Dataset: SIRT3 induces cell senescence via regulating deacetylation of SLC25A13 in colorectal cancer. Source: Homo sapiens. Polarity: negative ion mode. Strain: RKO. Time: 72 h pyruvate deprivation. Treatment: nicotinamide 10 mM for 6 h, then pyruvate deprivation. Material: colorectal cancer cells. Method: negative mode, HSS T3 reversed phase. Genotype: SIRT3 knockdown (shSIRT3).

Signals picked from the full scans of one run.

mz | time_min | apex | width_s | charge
180.9173 | 13.55 | 9.7e5 | 8 | -
222.9120 | 13.55 | 8.7e5 | 10 | -
326.8285 | 13.55 | 8.4e5 | 11 | -
370.8373 | 13.55 | 7.5e5 | 11 | -
163.9270 | 13.55 | 7.5e5 | 18 | -
96.8358 | 13.55 | 6.1e5 | 5 | -
124.8893 | 13.55 | 5.3e5 | 15 | -
241.0709 | 13.55 | 4.3e5 | 16 | -
141.9107 | 13.55 | 4.1e5 | 13 | -
143.8633 | 13.55 | 3.8e5 | 11 | -
170.8824 | 13.55 | 3.6e5 | 12 | -
292.8952 | 13.55 | 2.8e5 | 11 | -
635.2575 | 13.55 | 2.6e5 | 11 | -
195.8929 | 13.55 | 2.6e5 | 7 | -
138.8583 | 13.55 | 2.6e5 | 9 | -
330.8252 | 13.55 | 2.0e5 | 7 | -
345.8180 | 13.55 | 1.9e5 | 5 | -
556.7172 | 13.55 | 1.9e5 | 9 | -
143.9371 | 13.55 | 1.5e5 | 12 | -
349.8656 | 13.57 | 1.8e6 | 13 | 1
87.9234 | 13.57 | 1.4e6 | 14 | -
102.9469 | 13.57 | 1.3e6 | 16 | -
240.9007 | 13.57 | 6.7e5 | 16 | -
310.8632 | 13.57 | 5.5e5 | 15 | -
498.7819 | 13.57 | 3.4e5 | 13 | -
275.9048 | 13.57 | 3.3e5 | 14 | -
554.7174 | 13.57 | 2.7e5 | 10 | -
347.8709 | 13.57 | 2.0e5 | 10 | -
420.8394 | 13.57 | 1.9e5 | 11 | -
329.0290 | 13.57 | 1.9e5 | 12 | -
417.8529 | 13.57 | 1.5e5 | 8 | -
188.9315 | 13.59 | 1.5e6 | 16 | -
248.0789 | 13.59 | 1.1e6 | 16 | 2
212.8832 | 13.59 | 7.9e5 | 12 | -
187.9272 | 13.59 | 6.2e5 | 15 | -
191.9271 | 13.59 | 4.4e5 | 14 | -
101.9230 | 13.59 | 2.9e5 | 14 | -
185.8641 | 13.59 | 2.4e5 | 10 | -
155.8724 | 13.59 | 2.3e5 | 10 | -
369.8414 | 13.59 | 2.2e5 | 12 | -
466.8150 | 13.59 | 1.8e5 | 10 | -
481.7904 | 13.59 | 1.8e5 | 9 | -
334.8623 | 13.60 | 8.8e5 | 13 | -
105.9340 | 13.60 | 7.8e5 | 19 | -
482.7872 | 13.60 | 7.3e5 | 9 | -
182.8950 | 13.60 | 5.8e5 | 14 | -
242.8987 | 13.60 | 4.4e5 | 13 | -
343.8184 | 13.60 | 3.9e5 | 10 | -
191.8535 | 13.60 | 3.5e5 | 10 | -
188.9476 | 13.60 | 2.1e5 | 12 | -
421.7953 | 13.60 | 1.9e5 | 9 | -
480.7920 | 13.60 | 1.8e5 | 7 | -
308.8628 | 13.62 | 1.7e6 | 13 | -
178.9761 | 13.62 | 7.2e5 | 19 | -
321.8708 | 13.62 | 5.3e5 | 12 | -
408.7868 | 13.62 | 2.4e5 | 10 | -
298.8339 | 13.62 | 2.2e5 | 11 | -
234.7601 | 13.62 | 2.0e5 | 10 | -
342.8230 | 13.62 | 1.5e5 | 10 | -
325.8528 | 13.63 | 5.2e5 | 14 | -
305.8593 | 13.63 | 4.4e5 | 18 | -
297.8259 | 13.63 | 4.3e5 | 15 | -
232.7625 | 13.63 | 2.7e5 | 10 | -
375.8420 | 13.63 | 2.1e5 | 13 | -
334.8787 | 13.63 | 1.9e5 | 18 | -
230.7649 | 13.63 | 1.8e5 | 10 | -
223.7968 | 13.63 | 1.8e5 | 10 | -
424.7818 | 13.63 | 1.5e5 | 9 | -
365.8824 | 13.63 | 1.5e5 | 7 | -
180.8980 | 13.65 | 1.5e6 | 20 | -
186.8960 | 13.65 | 8.4e5 | 13 | -
188.8931 | 13.65 | 2.9e5 | 12 | -
306.8673 | 13.65 | 2.6e5 | 11 | -
324.8570 | 13.65 | 1.8e5 | 14 | -
279.8598 | 13.65 | 1.7e5 | 10 | -
195.9044 | 13.66 | 1.8e6 | 13 | -
239.9023 | 13.66 | 1.6e6 | 13 | -
215.0084 | 13.66 | 5.2e5 | 46 | -
136.9079 | 13.66 | 3.7e5 | 15 | -
453.7844 | 13.66 | 3.0e5 | 11 | -
342.8425 | 13.66 | 3.0e5 | 10 | -
561.5378 | 13.66 | 2.8e5 | 10 | -
314.8162 | 13.66 | 2.6e5 | 12 | -
159.8769 | 13.66 | 2.3e5 | 12 | -
213.9151 | 13.68 | 6.4e5 | 11 | -
134.0453 | 13.70 | 1.8e6 | 12 | -
181.0701 | 13.70 | 1.8e5 | 30 | -
225.8959 | 13.71 | 1.7e6 | 12 | -
227.8930 | 13.71 | 5.6e5 | 15 | -
323.0273 | 13.71 | 3.2e5 | 10 | -
252.9150 | 13.73 | 2.1e6 | 7 | -
217.8640 | 13.73 | 1.6e6 | 9 | -
242.8862 | 13.73 | 1.6e6 | 5 | -
197.9008 | 13.73 | 9.3e5 | 10 | -
324.8448 | 13.73 | 8.4e5 | 16 | -
214.8910 | 13.73 | 6.1e5 | 5 | -
247.8911 | 13.73 | 3.6e5 | 9 | -
341.8346 | 13.73 | 2.7e5 | 8 | -
219.8612 | 13.73 | 2.6e5 | 8 | -
213.8717 | 13.73 | 2.6e5 | 4 | -
